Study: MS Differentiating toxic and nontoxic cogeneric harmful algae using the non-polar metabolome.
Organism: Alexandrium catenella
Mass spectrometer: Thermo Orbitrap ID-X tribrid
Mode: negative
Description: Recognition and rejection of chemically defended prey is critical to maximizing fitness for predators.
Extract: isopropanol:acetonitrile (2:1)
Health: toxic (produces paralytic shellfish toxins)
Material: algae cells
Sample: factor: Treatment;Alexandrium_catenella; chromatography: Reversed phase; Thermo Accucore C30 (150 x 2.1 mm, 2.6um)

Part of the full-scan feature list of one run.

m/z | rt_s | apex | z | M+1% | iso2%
403.001 | 355 | 7.8e4 | - | - | -
1002.535 | 356 | 1.1e5 | 1 | 72 | -
303.007 | 356 | 7.5e4 | - | - | -
186.999 | 356 | 7.0e4 | - | - | -
288.992 | 356 | 7.0e4 | - | - | -
883.523 | 356 | 1.5e5 | 1 | 59 | -
308.998 | 356 | 1.5e5 | - | - | -
775.515 | 356 | 8.0e4 | - | - | -
1368.731 | 357 | 2.0e5 | 1 | 80 | 38
1382.749 | 357 | 7.2e4 | 1 | 90 | -
533.006 | 357 | 7.1e4 | - | - | -
1346.750 | 358 | 3.5e5 | 1 | 87 | 37
997.555 | 358 | 1.8e5 | 1 | 81 | 23
1100.799 | 358 | 1.2e5 | 1 | 78 | -
1026.716 | 358 | 9.6e4 | - | - | -
912.503 | 358 | 9.4e4 | - | - | -
977.490 | 358 | 1.5e5 | 1 | 63 | -
509.459 | 358 | 1.4e5 | - | - | -
1247.745 | 359 | 1.2e5 | 1 | 83 | 37
735.578 | 359 | 1.0e5 | 1 | 59 | -
709.562 | 359 | 7.9e4 | - | - | -
483.045 | 360 | 7.9e4 | - | - | -
305.023 | 360 | 7.8e4 | - | - | -
236.996 | 360 | 7.6e4 | - | - | -
173.435 | 360 | 7.5e4 | - | - | -
401.042 | 360 | 7.5e4 | - | - | -
365.004 | 360 | 7.3e4 | - | - | -
1071.682 | 360 | 1.0e5 | 1 | 82 | -
262.995 | 360 | 7.9e4 | - | - | -
383.014 | 361 | 7.1e4 | - | - | -
373.010 | 361 | 1.9e5 | - | - | -
405.017 | 361 | 1.4e5 | - | - | -
204.989 | 361 | 1.3e5 | - | - | -
276.992 | 361 | 1.2e5 | - | - | -
1000.574 | 361 | 7.5e4 | 1 | 61 | -
427.021 | 361 | 7.0e4 | - | - | -
226.995 | 362 | 1.2e5 | - | - | -
667.515 | 362 | 1.1e5 | 1 | 40 | -
1063.564 | 362 | 9.7e4 | 1 | 80 | -
1043.684 | 362 | 9.5e4 | 1 | 67 | -
